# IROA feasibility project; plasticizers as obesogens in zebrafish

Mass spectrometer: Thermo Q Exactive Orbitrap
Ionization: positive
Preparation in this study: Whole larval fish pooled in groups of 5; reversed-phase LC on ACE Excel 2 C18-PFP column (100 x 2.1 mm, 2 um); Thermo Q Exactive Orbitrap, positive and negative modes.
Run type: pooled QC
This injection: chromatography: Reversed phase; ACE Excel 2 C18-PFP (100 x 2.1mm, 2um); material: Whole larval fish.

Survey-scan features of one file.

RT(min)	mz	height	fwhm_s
0.59	89.465	1.6e6	2
0.59	149.952	1.5e6	2
0.59	122.019	1.5e6	3
0.59	102.970	1.5e6	2
0.59	223.928	1.4e6	2
0.59	127.489	1.4e6	3
0.59	109.479	1.3e6	2
0.59	100.033	9.5e5	3
0.59	108.978	9.0e5	2
0.59	190.979	8.5e5	3
0.59	145.035	8.3e5	3
0.59	126.489	7.8e5	3
0.59	119.485	6.8e5	2
0.59	153.948	6.1e5	3
0.59	162.007	5.7e5	3
0.59	214.916	5.4e5	2
0.59	79.520	5.1e5	3
0.59	97.971	4.9e5	2
0.59	167.963	4.4e5	3
0.59	180.901	4.2e5	2
0.59	107.978	3.8e5	2
0.59	97.470	3.5e5	2
0.59	194.975	3.3e5	2
0.60	139.497	3.4e6	3
0.60	117.484	1.4e6	2
0.60	154.907	9.9e5	3
0.60	108.479	8.5e5	2
0.60	150.014	6.9e5	3
0.60	132.004	6.4e5	3
0.60	116.481	6.2e5	3
0.60	138.997	5.8e5	3
0.60	116.983	5.7e5	2
0.60	181.902	5.3e5	2
0.60	128.491	4.4e5	3
0.60	111.039	4.3e5	3
0.60	138.496	3.9e5	3
0.60	110.480	3.7e5	2
0.60	106.976	3.3e5	3
0.60	136.994	6.8e5	3
0.60	137.997	3.3e5	2
0.60	159.969	1.3e6	30
0.61	139.982	7.3e5	29
0.62	140.068	8.8e5	26
0.62	163.107	7.6e6	2
0.62	145.097	7.2e5	2
0.62	128.070	4.2e5	2
0.63	133.097	5.3e6	2
0.63	116.070	1.7e6	2
0.63	115.086	6.4e5	2
0.63	147.112	5.1e6	2
0.63	130.086	7.5e5	2
0.64	136.973	7.1e5	3
0.64	169.116	5.6e5	2
0.64	139.105	5.5e5	2
0.64	153.121	4.9e5	2
0.64	154.984	4.4e5	3
0.64	145.113	3.6e5	2
0.64	188.987	6.1e5	3
0.65	90.976	7.6e5	2
0.65	127.016	7.0e5	2
0.65	142.990	5.8e5	2
0.65	247.017	3.8e5	2
0.65	82.026	3.7e5	3
0.65	299.031	3.5e5	2
0.65	163.056	1.3e7	2
0.65	89.069	7.3e6	2
0.65	179.030	6.4e6	2
0.65	162.055	4.3e6	2
0.65	111.043	3.7e6	2
0.65	178.029	1.6e6	2
0.65	195.003	1.4e6	2
0.65	215.070	1.2e6	2
0.65	100.056	1.2e6	2
0.65	267.083	1.0e6	2
0.65	231.043	1.0e6	2
0.65	110.042	9.4e5	2
0.65	319.096	8.5e5	1
0.65	283.056	8.2e5	2
0.65	75.003	7.3e5	2
0.65	335.069	6.8e5	2
0.65	88.068	5.3e5	2
0.65	371.111	5.2e5	1
0.65	161.054	5.1e5	2
0.65	214.069	5.1e5	2
0.65	318.095	4.8e5	2
0.65	266.081	4.8e5	2
0.65	387.083	4.1e5	2
0.65	282.056	3.4e5	2
0.65	370.109	3.3e5	1
0.66	107.079	3.6e5	3
0.67	168.093	3.7e5	2
0.67	162.085	7.4e5	2
0.67	176.101	4.9e5	1
0.67	209.089	2.4e6	2
0.67	199.125	6.1e5	1
0.67	229.082	4.7e5	2
0.67	247.039	3.9e5	2
0.67	187.135	3.8e5	1
0.68	193.116	7.7e6	2
0.68	156.076	7.6e6	2
0.68	124.094	5.2e5	4
0.68	192.109	4.6e5	2
0.68	192.116	3.7e5	1
0.68	223.074	5.7e6	1
0.68	241.030	4.4e6	2
0.68	151.555	1.1e6	1
0.68	142.549	8.5e5	1
0.68	379.216	6.5e5	1
0.68	76.039	5.8e5	1
0.68	154.058	5.1e5	1
0.68	181.126	4.8e5	1
0.68	163.063	3.7e5	1
0.68	122.027	3.6e5	2
0.69	175.118	1.2e7	2
0.69	106.050	3.2e6	2
0.69	204.135	1.5e6	2
0.69	132.070	5.4e5	2
0.69	132.030	5.0e5	1
0.69	271.060	4.9e5	2
0.69	125.090	4.6e5	1
0.69	127.080	4.3e5	1
0.69	112.058	3.6e5	2
0.69	83.060	1.2e6	8
0.69	187.108	9.7e5	2
0.70	126.022	2.5e6	2
0.70	116.034	3.3e5	3
0.71	134.045	3.9e6	3
0.71	170.092	2.3e7	3
0.71	227.113	3.2e6	2
0.71	124.087	5.2e5	3
0.72	90.055	3.5e6	3
0.72	281.008	5.1e5	2
0.73	262.996	2.4e6	3
0.73	235.002	8.3e5	2
0.73	172.956	4.9e5	4
0.73	132.065	9.5e6	2
0.73	120.065	4.3e6	2
0.73	114.060	3.3e6	4
0.73	198.086	3.8e5	6
0.73	114.562	3.4e5	3
0.74	102.055	4.5e5	3
0.75	148.060	9.1e6	2
0.75	241.128	2.9e6	2
0.75	121.570	2.3e6	2
0.75	130.050	1.1e6	2
0.75	121.069	1.9e7	2
0.75	212.102	3.3e6	2
0.75	141.958	2.0e6	65
0.75	158.961	7.8e5	64
0.77	176.103	9.1e6	2
0.77	159.076	2.1e6	2
0.77	182.985	1.4e6	64
0.77	120.102	8.0e5	2
0.80	87.044	6.0e5	2
0.80	86.060	4.0e5	2
0.80	104.070	1.2e7	2
0.80	90.526	7.9e6	64
0.80	79.018	2.2e6	65
0.80	140.068	8.5e5	7
0.80	91.027	5.7e5	58
0.80	81.521	5.2e5	20
0.82	102.034	7.0e5	39
0.82	70.013	6.3e5	64
0.84	116.070	1.9e7	2
0.89	135.095	2.4e7	2
0.89	162.076	7.2e6	2
0.89	157.077	6.7e5	2
0.89	144.065	5.5e5	2
0.89	132.077	4.1e5	2
0.92	104.070	7.3e6	2
0.92	249.106	2.1e6	3
0.92	114.066	2.1e7	2
0.92	227.125	1.7e6	2
0.93	136.048	2.6e6	3
0.93	152.022	3.5e5	4
0.95	139.042	2.0e6	2
0.95	161.024	8.4e5	2
1.02	269.062	4.1e6	3
1.02	112.032	3.2e6	3
1.02	89.029	1.9e6	3
1.02	135.035	1.7e6	3
1.02	136.043	1.3e6	3
1.02	140.068	6.6e5	43
1.11	118.086	1.7e7	2
1.11	72.081	9.4e5	2
1.26	162.998	3.7e5	64
1.32	99.531	4.2e6	65
1.38	133.032	1.3e6	3
1.38	139.982	8.9e5	65
1.38	104.053	5.4e5	3
1.38	150.058	1.2e7	3
1.44	129.052	3.6e5	3
1.49	159.969	1.2e6	64
1.56	83.022	3.2e5	44
1.59	88.023	2.0e6	65
1.61	105.037	1.2e6	4
1.61	227.076	3.5e5	4
1.64	128.019	3.3e5	65
1.71	393.045	1.4e6	4
1.71	392.049	3.7e5	4
